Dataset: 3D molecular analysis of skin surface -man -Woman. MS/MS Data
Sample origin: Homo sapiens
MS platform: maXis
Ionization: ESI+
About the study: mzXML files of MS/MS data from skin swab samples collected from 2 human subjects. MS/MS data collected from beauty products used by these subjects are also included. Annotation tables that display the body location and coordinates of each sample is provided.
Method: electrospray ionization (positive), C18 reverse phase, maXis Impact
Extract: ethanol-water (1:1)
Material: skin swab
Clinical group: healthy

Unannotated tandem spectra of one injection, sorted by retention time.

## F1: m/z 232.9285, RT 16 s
98.926 = 545
127.038 = 500
128.029 = 481
136.913 = 726
151.028 = 454
153.011 = 500
158.927 = 400
159.991 = 999
174.998 = 409
190.007 = 736
198.940 = 636
200.043 = 500
214.922 = 409
216.752 = 490
216.951 = 527
217.050 = 863
218.031 = 418
222.016 = 427

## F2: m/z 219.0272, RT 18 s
83.873 = 295
114.928 = 295
115.090 = 402
129.058 = 315
149.122 = 302
173.134 = 315
173.800 = 409
174.091 = 302
175.062 = 315
176.125 = 355
189.995 = 342
192.019 = 469
195.062 = 389
203.047 = 329
217.016 = 490
217.105 = 999
217.151 = 443
219.028 = 651

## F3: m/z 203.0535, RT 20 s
82.089 = 109
98.060 = 166
113.025 = 124
127.045 = 141
130.051 = 152
139.038 = 141
139.078 = 180
143.032 = 166
150.005 = 127
152.836 = 201
156.051 = 148
159.053 = 176
170.022 = 152
177.885 = 99
185.089 = 134
186.125 = 117
192.038 = 148
203.055 = 999

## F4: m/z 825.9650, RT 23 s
122.089 = 619
142.934 = 619
204.040 = 649
263.904 = 759
265.904 = 410
335.896 = 500
340.918 = 420
567.476 = 410
581.934 = 400
583.027 = 529
585.110 = 519
589.600 = 480
675.192 = 470
681.183 = 440
690.994 = 480
693.939 = 719
694.960 = 430
825.966 = 999

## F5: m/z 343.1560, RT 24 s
115.085 = 351
116.081 = 251
120.086 = 318
126.046 = 265
132.018 = 298
163.077 = 271
166.088 = 999
181.018 = 271
194.087 = 271
195.087 = 324
197.079 = 284
227.062 = 324
271.000 = 265
272.053 = 311
290.953 = 258
299.102 = 265
327.213 = 291
341.040 = 284

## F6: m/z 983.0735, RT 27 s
166.087 = 360
215.059 = 352
227.092 = 270
325.092 = 336
343.990 = 328
400.939 = 295
539.101 = 270
652.955 = 279
684.079 = 352
702.008 = 287
724.591 = 319
732.030 = 442
739.507 = 377
761.527 = 377
770.975 = 270
774.798 = 369
922.013 = 999
922.999 = 516

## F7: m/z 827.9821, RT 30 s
297.071 = 188
328.142 = 220
329.145 = 229
331.159 = 179
342.773 = 202
456.196 = 188
458.004 = 170
468.852 = 197
527.176 = 170
583.959 = 170
646.609 = 165
671.979 = 174
702.076 = 183
721.878 = 234
823.388 = 156
825.960 = 999
826.082 = 197
826.124 = 156

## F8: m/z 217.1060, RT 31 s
132.114 = 470
145.060 = 214
157.078 = 139
162.095 = 278
171.009 = 208
173.124 = 224
175.987 = 251
182.114 = 176
201.123 = 171
217.106 = 999

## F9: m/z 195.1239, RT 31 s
110.067 = 280
119.002 = 684
133.087 = 999
152.952 = 789
153.058 = 894
153.990 = 807
155.031 = 807
155.982 = 877
156.918 = 824
169.959 = 824
176.973 = 719

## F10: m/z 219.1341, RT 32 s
136.922 = 60
173.132 = 175
175.992 = 325
181.202 = 114
186.122 = 277
197.068 = 156
199.950 = 205
201.007 = 175
201.128 = 241
201.255 = 138
217.108 = 999
217.165 = 247
219.134 = 505

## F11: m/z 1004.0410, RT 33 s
117.073 = 373
354.095 = 467
707.746 = 336
761.352 = 308
780.009 = 318
825.949 = 308
836.932 = 486
840.898 = 308
866.172 = 299
871.328 = 401
873.939 = 355
880.470 = 364
912.010 = 355
943.990 = 999
944.069 = 401
944.984 = 401
946.571 = 308
960.811 = 383

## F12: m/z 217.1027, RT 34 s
112.990 = 251
125.977 = 162
154.957 = 183
168.934 = 246
171.017 = 277
175.000 = 293
179.114 = 256
181.095 = 214
196.925 = 178
196.990 = 256
215.015 = 199
215.047 = 47
215.084 = 194
215.251 = 230
217.106 = 999

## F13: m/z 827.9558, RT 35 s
159.989 = 333
203.134 = 233
241.048 = 233
246.921 = 344
263.917 = 239
294.770 = 222
299.928 = 261
300.939 = 266
339.908 = 272
380.908 = 222
438.751 = 244
447.919 = 283
533.905 = 250
561.924 = 383
635.960 = 244
677.982 = 233
768.971 = 228
825.965 = 999

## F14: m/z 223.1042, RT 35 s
103.040 = 300
106.967 = 292
120.085 = 999
138.965 = 284
141.959 = 330
145.122 = 238
149.158 = 46
169.050 = 369
177.008 = 192
177.103 = 269
180.039 = 323
190.112 = 384
191.140 = 261
194.079 = 438
203.946 = 315
221.107 = 361

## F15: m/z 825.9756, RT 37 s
144.959 = 437
191.955 = 385
206.990 = 318
274.006 = 437
331.953 = 289
335.983 = 377
337.089 = 266
358.880 = 274
431.929 = 274
444.909 = 348
470.905 = 281
472.881 = 281
488.915 = 289
544.976 = 355
581.956 = 296
769.048 = 281
781.950 = 326
825.971 = 999

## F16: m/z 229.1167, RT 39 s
91.982 = 553
95.091 = 585
109.106 = 489
115.967 = 553
130.966 = 414
135.082 = 468
146.935 = 531
147.078 = 414
156.074 = 500
158.964 = 478
164.974 = 468
183.118 = 999
186.024 = 500
193.085 = 446
209.057 = 468
211.117 = 616
227.095 = 489
229.118 = 436

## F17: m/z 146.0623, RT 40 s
110.975 = 412
118.066 = 779
125.986 = 431
128.110 = 412
128.950 = 431
129.112 = 999
130.111 = 229
143.077 = 532

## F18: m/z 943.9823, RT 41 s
187.820 = 207
227.081 = 158
241.141 = 180
305.813 = 136
429.228 = 158
484.888 = 136
506.057 = 145
517.810 = 158
528.136 = 154
660.422 = 163
726.543 = 216
737.192 = 216
794.538 = 119
815.430 = 163
828.027 = 128
830.072 = 163
897.893 = 176
943.981 = 999

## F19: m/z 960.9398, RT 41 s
296.855 = 563
337.158 = 582
355.077 = 545
493.922 = 636
501.559 = 582
575.020 = 527
658.990 = 436
805.013 = 654
821.842 = 709
835.776 = 436
868.065 = 672
908.966 = 727
919.894 = 999
924.808 = 509
941.460 = 582
944.644 = 654
957.992 = 799
959.005 = 618

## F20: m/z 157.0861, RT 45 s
95.065 = 913
110.073 = 999
117.056 = 620
129.094 = 500
139.959 = 706
141.091 = 672
155.041 = 482

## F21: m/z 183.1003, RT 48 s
91.118 = 411
97.971 = 604
105.068 = 344
114.958 = 344
123.048 = 411
124.050 = 462
136.976 = 504
137.022 = 437
140.926 = 437
141.962 = 604
142.069 = 344
142.965 = 479
143.930 = 361
155.106 = 395
165.094 = 453
175.020 = 369
181.075 = 361
183.101 = 999

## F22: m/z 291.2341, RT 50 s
136.073 = 215
140.110 = 81
142.120 = 166
149.020 = 263
151.045 = 172
157.976 = 204
160.052 = 215
160.132 = 999
161.134 = 220
175.022 = 263
194.934 = 199
236.032 = 215
273.206 = 274
275.240 = 252
283.777 = 48
291.230 = 172

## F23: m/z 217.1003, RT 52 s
108.047 = 307
109.098 = 154
118.029 = 277
122.061 = 307
146.998 = 323
152.967 = 346
196.089 = 400
199.945 = 307
200.880 = 261
217.104 = 999

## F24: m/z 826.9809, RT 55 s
188.068 = 690
228.916 = 799
230.923 = 799
245.902 = 672
266.901 = 763
268.878 = 890
272.105 = 817
302.924 = 817
325.889 = 872
357.914 = 799
359.901 = 636
389.972 = 908
469.908 = 636
575.015 = 763
580.804 = 745
582.897 = 745
695.946 = 672
715.550 = 999

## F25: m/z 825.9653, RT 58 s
175.030 = 103
227.068 = 97
303.229 = 97
317.101 = 127
359.909 = 177
381.837 = 118
383.098 = 136
414.294 = 183
466.304 = 133
484.857 = 100
674.013 = 130
693.948 = 112
765.162 = 150
773.995 = 88
791.932 = 139
802.034 = 139
811.842 = 124
825.969 = 999

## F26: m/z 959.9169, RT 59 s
225.072 = 745
383.109 = 714
477.701 = 555
568.999 = 507
569.986 = 492
571.931 = 920
591.224 = 571
686.001 = 650
695.547 = 999
746.379 = 492
790.935 = 460
853.421 = 523
890.923 = 523
899.157 = 634
901.193 = 523
947.330 = 571
957.981 = 729
958.400 = 618

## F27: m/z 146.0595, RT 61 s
110.976 = 763
111.098 = 409
127.076 = 472
128.947 = 281
129.112 = 418
144.070 = 527
144.079 = 263
144.086 = 354
144.117 = 463
146.063 = 999

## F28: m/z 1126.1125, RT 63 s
119.086 = 94
146.056 = 101
188.071 = 400
189.079 = 218
205.045 = 115
205.099 = 999
211.093 = 129
227.080 = 108
580.099 = 91
724.800 = 101
776.388 = 119
852.857 = 103
921.985 = 208
923.018 = 105
943.988 = 126
981.930 = 91
982.473 = 108
1062.021 = 126

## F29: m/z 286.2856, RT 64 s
154.083 = 917
167.182 = 856
179.124 = 734
199.059 = 714
215.006 = 999
216.148 = 591
227.128 = 673
227.194 = 183
229.112 = 652
234.865 = 693
244.238 = 897
246.888 = 754
284.152 = 754
284.263 = 714
284.300 = 612

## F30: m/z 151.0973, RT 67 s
88.050 = 791
107.048 = 867
117.058 = 471
130.966 = 942
135.105 = 999
136.071 = 433
137.113 = 527

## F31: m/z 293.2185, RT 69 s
106.912 = 92
133.065 = 147
135.003 = 136
136.080 = 136
140.107 = 133
160.057 = 140
160.134 = 999
175.098 = 177
179.071 = 208
183.117 = 140
190.969 = 184
192.957 = 150
203.103 = 133
248.960 = 136
252.976 = 95
274.223 = 85
291.136 = 89

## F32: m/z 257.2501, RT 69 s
135.123 = 320
145.127 = 390
153.090 = 430
183.924 = 370
195.064 = 290
201.148 = 140
238.038 = 420
239.154 = 420
255.137 = 490
257.250 = 999

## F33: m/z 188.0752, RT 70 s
85.994 = 267
101.964 = 356
102.097 = 337
115.056 = 280
117.058 = 350
118.068 = 566
119.067 = 274
122.047 = 267
128.049 = 305
136.948 = 267
143.071 = 630
144.080 = 318
146.059 = 999
147.069 = 280
148.976 = 305
163.981 = 369
165.967 = 337
170.973 = 267

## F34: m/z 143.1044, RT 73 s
117.966 = 280
125.097 = 999
125.972 = 304
135.869 = 120

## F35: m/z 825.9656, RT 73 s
243.896 = 370
256.958 = 221
276.754 = 350
325.753 = 253
335.028 = 221
337.886 = 311
359.912 = 208
447.919 = 357
469.914 = 240
493.993 = 266
539.919 = 208
569.868 = 246
581.941 = 208
584.902 = 208
665.079 = 253
666.907 = 214
728.470 = 234
825.968 = 999

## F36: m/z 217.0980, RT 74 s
125.984 = 874
128.984 = 999
136.924 = 446
143.058 = 963
156.001 = 695
158.991 = 784
165.004 = 624
177.153 = 731
183.096 = 928
192.957 = 874
198.036 = 749
200.026 = 161
200.950 = 713

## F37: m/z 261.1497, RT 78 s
132.105 = 856
146.995 = 749
165.990 = 999
198.120 = 909
202.806 = 588
203.049 = 749
225.111 = 660
244.113 = 784

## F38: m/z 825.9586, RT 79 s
109.904 = 465
164.915 = 706
362.072 = 345
372.668 = 551
445.997 = 517
474.939 = 482
501.163 = 741
555.508 = 431
618.743 = 999
657.326 = 861
697.354 = 913
722.841 = 345
746.341 = 758
751.843 = 396
767.669 = 448
805.097 = 482
822.021 = 586
822.099 = 568

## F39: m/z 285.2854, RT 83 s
109.106 = 594
134.954 = 405
135.119 = 645
200.170 = 405
203.069 = 658
214.989 = 607
233.221 = 708
239.154 = 999
242.174 = 506
247.242 = 442
248.094 = 468
251.075 = 594
252.066 = 569
265.070 = 405
265.241 = 506
276.999 = 506
283.114 = 518
283.264 = 784

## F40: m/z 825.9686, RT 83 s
269.103 = 205
421.887 = 222
465.278 = 200
468.921 = 222
469.921 = 216
503.169 = 200
519.088 = 228
568.012 = 178
581.836 = 194
581.922 = 194
635.428 = 172
675.787 = 216
731.852 = 200
756.259 = 216
762.818 = 189
821.990 = 200
822.036 = 216
825.962 = 999

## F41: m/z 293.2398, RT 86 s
102.091 = 330
119.047 = 400
123.045 = 313
124.125 = 417
129.049 = 365
139.035 = 348
140.041 = 304
144.916 = 287
145.076 = 443
160.140 = 573
161.140 = 330
165.057 = 869
207.062 = 460
232.119 = 513
247.101 = 374
278.239 = 400
291.088 = 704
293.244 = 999

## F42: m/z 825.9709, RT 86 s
424.130 = 278
451.853 = 258
551.672 = 172
585.008 = 199
606.340 = 238
669.912 = 245
704.007 = 232
711.250 = 324
740.811 = 232
752.454 = 318
768.148 = 232
770.721 = 212
821.996 = 265
822.132 = 172
823.417 = 192
824.016 = 245
824.416 = 185
825.964 = 999

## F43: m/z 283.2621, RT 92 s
125.116 = 999
135.126 = 632
164.989 = 646
171.132 = 441
185.129 = 661
220.974 = 558
221.042 = 705
223.225 = 500
225.216 = 529
229.217 = 779
234.996 = 720
237.060 = 632
245.156 = 500
265.012 = 441
265.067 = 455
265.253 = 867
268.262 = 558
281.121 = 558

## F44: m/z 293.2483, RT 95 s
106.076 = 676
111.050 = 734
140.107 = 911
142.126 = 588
147.046 = 514
148.047 = 676
160.136 = 808
165.053 = 529
169.051 = 999
184.226 = 602
189.046 = 602
204.957 = 543
207.070 = 690
226.903 = 690
239.096 = 529
245.889 = 543
246.126 = 558
273.075 = 588

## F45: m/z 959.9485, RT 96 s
133.983 = 836
306.088 = 929
337.038 = 836
348.868 = 557
433.937 = 697
560.039 = 627
602.940 = 929
755.372 = 952
793.467 = 720
810.760 = 650
817.398 = 999
825.955 = 557
829.866 = 836
834.999 = 976
836.829 = 976
905.860 = 836
957.822 = 650
957.976 = 929

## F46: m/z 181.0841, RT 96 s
113.963 = 252
116.966 = 315
123.059 = 440
123.968 = 440
141.896 = 417
141.960 = 999
145.931 = 283
147.000 = 299
149.061 = 307
165.053 = 322
165.078 = 315
179.092 = 354
179.116 = 299

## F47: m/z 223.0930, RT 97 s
103.036 = 356
124.991 = 504
135.005 = 346
137.881 = 376
139.110 = 603
141.961 = 999
150.925 = 336
156.980 = 613
173.124 = 544
176.077 = 366
178.129 = 495
190.140 = 386
191.055 = 603
205.022 = 406
207.050 = 406
208.057 = 326
221.074 = 415
223.095 = 712

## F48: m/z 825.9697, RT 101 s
197.079 = 118
296.190 = 164
414.991 = 168
475.130 = 164
491.395 = 118
569.944 = 156
647.404 = 160
652.025 = 210
652.492 = 141
674.339 = 137
678.982 = 122
683.731 = 153
703.406 = 133
723.049 = 114
742.042 = 160
748.839 = 114
823.011 = 130
825.963 = 999

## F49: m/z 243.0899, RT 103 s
84.093 = 786
98.961 = 999
125.060 = 835
155.073 = 770
181.047 = 459
187.092 = 704
191.975 = 508
198.986 = 410
200.968 = 540
203.024 = 737
207.062 = 672
207.139 = 655
215.009 = 606
219.017 = 393
227.071 = 360

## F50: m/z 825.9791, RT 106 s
74.952 = 35
135.010 = 213
377.896 = 183
430.094 = 136
488.198 = 183
569.859 = 219
580.881 = 112
657.719 = 248
693.948 = 171
706.053 = 349
717.916 = 171
749.128 = 142
750.807 = 189
771.042 = 254
774.971 = 177
818.423 = 154
822.005 = 207
825.975 = 999

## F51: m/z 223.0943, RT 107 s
88.931 = 241
141.953 = 387
146.085 = 271
153.097 = 216
174.086 = 196
181.015 = 186
182.980 = 176
183.899 = 125
202.123 = 216
205.005 = 186
207.053 = 191
208.904 = 321
209.109 = 206
221.074 = 261
223.095 = 999

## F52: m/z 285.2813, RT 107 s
85.873 = 484
101.112 = 400
106.062 = 368
127.040 = 347
145.122 = 315
178.964 = 504
215.199 = 400
223.106 = 368
225.108 = 463
232.068 = 378
235.118 = 252
242.239 = 431
249.246 = 305
265.253 = 999
267.067 = 441
267.151 = 389
283.148 = 315
283.261 = 400

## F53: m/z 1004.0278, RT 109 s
376.945 = 274
423.070 = 184
612.068 = 232
652.981 = 333
708.826 = 226
747.751 = 238
775.774 = 155
782.440 = 172
791.938 = 297
825.720 = 161
826.933 = 285
829.774 = 190
850.378 = 285
858.773 = 166
943.991 = 999
944.987 = 488
946.016 = 208
990.907 = 208

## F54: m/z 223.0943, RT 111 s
111.044 = 251
131.952 = 184
141.960 = 264
145.067 = 239
147.051 = 208
207.050 = 227
221.092 = 257
223.094 = 999

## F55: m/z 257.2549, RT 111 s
171.786 = 85
184.926 = 491
187.166 = 829
214.216 = 711
215.196 = 525
219.023 = 762
229.214 = 525
238.032 = 660
240.727 = 389
255.216 = 999

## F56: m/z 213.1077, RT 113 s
129.071 = 435
137.094 = 406
142.984 = 564
153.095 = 198
169.980 = 475
170.978 = 485
174.998 = 356
195.122 = 999
196.116 = 435

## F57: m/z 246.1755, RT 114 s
111.080 = 740
113.968 = 833
125.060 = 722
130.971 = 629
143.983 = 777
158.966 = 833
159.011 = 814
185.081 = 629
187.092 = 796
189.030 = 611
203.995 = 703
211.137 = 592
216.087 = 833
225.138 = 999
227.095 = 907
231.095 = 648
233.036 = 925
244.123 = 426

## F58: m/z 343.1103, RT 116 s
98.040 = 250
163.036 = 370
163.075 = 462
195.846 = 55
237.106 = 370
251.965 = 398
263.007 = 324
273.924 = 370
281.923 = 435
283.867 = 333
286.048 = 333
295.181 = 287
297.088 = 287
326.105 = 176
341.209 = 398
341.269 = 481
343.115 = 999

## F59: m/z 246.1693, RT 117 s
116.003 = 221
119.082 = 232
126.957 = 324
137.139 = 248
140.917 = 211
147.000 = 211
147.085 = 173
151.040 = 243
157.077 = 297
169.081 = 205
175.080 = 248
180.127 = 281
183.101 = 286
187.094 = 216
188.915 = 205
199.174 = 378
205.045 = 232
246.171 = 999

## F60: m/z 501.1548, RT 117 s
139.038 = 146
181.087 = 146
209.967 = 155
232.990 = 167
304.131 = 238
319.939 = 155
372.975 = 109
383.000 = 142
383.164 = 226
426.992 = 263
427.259 = 84
441.302 = 171
501.157 = 999

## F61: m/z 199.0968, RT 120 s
121.100 = 333
139.073 = 383
158.001 = 131
166.059 = 353
182.803 = 151
182.991 = 373
183.142 = 474
197.076 = 525
199.094 = 999

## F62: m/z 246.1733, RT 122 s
98.063 = 200
128.015 = 247
134.989 = 29
136.950 = 209
184.210 = 147
185.067 = 224
187.098 = 224
189.131 = 276
192.146 = 62
194.992 = 162
205.028 = 195
211.140 = 247
222.937 = 185
225.150 = 295
244.141 = 124
246.170 = 999

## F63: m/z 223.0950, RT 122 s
135.005 = 106
141.964 = 117
155.977 = 96
168.207 = 35
171.035 = 103
176.035 = 70
179.047 = 98
181.994 = 117
185.075 = 59
187.892 = 12
197.124 = 84
205.076 = 89
206.979 = 73
207.030 = 120
207.099 = 80
212.136 = 82
221.110 = 103
223.095 = 999

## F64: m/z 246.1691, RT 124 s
95.058 = 90
127.038 = 78
128.990 = 81
133.003 = 112
151.070 = 66
156.081 = 127
175.895 = 93
187.100 = 247
203.055 = 68
209.155 = 95
211.169 = 120
227.128 = 95
244.160 = 78
246.169 = 999

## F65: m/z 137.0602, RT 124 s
113.970 = 244
121.069 = 450
121.091 = 236
137.059 = 999

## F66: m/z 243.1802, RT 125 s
111.090 = 678
112.958 = 562
123.116 = 425
139.075 = 482
142.977 = 494
159.139 = 678
163.138 = 482
169.024 = 413
176.928 = 413
182.886 = 517
183.077 = 379
189.191 = 482
207.010 = 586
219.079 = 528
221.027 = 505
225.147 = 712
241.108 = 620
241.138 = 999

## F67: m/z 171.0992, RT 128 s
110.975 = 215
111.050 = 226
125.056 = 99
125.074 = 232
126.042 = 182
135.932 = 287
136.013 = 210
141.060 = 171
155.113 = 287
169.051 = 601
169.084 = 210
169.185 = 44
171.098 = 999

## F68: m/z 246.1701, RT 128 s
114.065 = 156
117.067 = 59
133.017 = 163
135.077 = 200
151.075 = 215
181.047 = 171
185.045 = 134
187.093 = 152
187.122 = 71
188.104 = 163
207.933 = 208
237.953 = 56
244.160 = 189
246.170 = 999

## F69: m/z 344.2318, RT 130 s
110.040 = 319
111.044 = 260
119.050 = 296
125.059 = 709
139.038 = 254
163.075 = 290
164.077 = 260
170.058 = 479
179.199 = 260
181.053 = 260
184.083 = 266
185.080 = 999
186.097 = 260
193.048 = 272
220.986 = 254
283.157 = 284
327.082 = 278
327.203 = 325

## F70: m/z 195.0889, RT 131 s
94.063 = 215
106.076 = 145
128.990 = 274
133.081 = 177
151.099 = 231
154.969 = 183
161.068 = 27
161.961 = 64
175.997 = 269
178.060 = 376
195.087 = 999

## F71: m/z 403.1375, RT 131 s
139.040 = 339
169.021 = 330
175.038 = 405
184.069 = 495
191.030 = 355
195.064 = 396
257.983 = 388
263.094 = 314
313.070 = 396
317.062 = 314
318.978 = 330
342.029 = 537
342.180 = 454
343.115 = 652
343.145 = 339
344.136 = 438
386.232 = 330
403.135 = 999

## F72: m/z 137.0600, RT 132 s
94.044 = 244
99.948 = 274
106.066 = 229
107.079 = 289
110.015 = 348
115.009 = 407
119.972 = 274
120.040 = 296
120.112 = 377
121.045 = 318
122.041 = 363
130.152 = 200
137.063 = 999

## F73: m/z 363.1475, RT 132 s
128.117 = 666
151.097 = 695
167.070 = 811
181.052 = 622
182.055 = 666
185.079 = 999
191.068 = 507
205.099 = 536
247.129 = 565
273.121 = 478
274.098 = 709
293.023 = 521
303.097 = 724
305.148 = 594
318.138 = 739
333.132 = 536
343.106 = 536
345.135 = 521

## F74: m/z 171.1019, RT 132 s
109.100 = 240
111.010 = 153
112.049 = 209
113.872 = 133
126.033 = 194
128.967 = 270
128.985 = 245
132.002 = 214
137.097 = 178
141.054 = 194
142.065 = 204
144.093 = 148
152.006 = 184
169.047 = 387
169.081 = 245
169.221 = 87
171.100 = 999
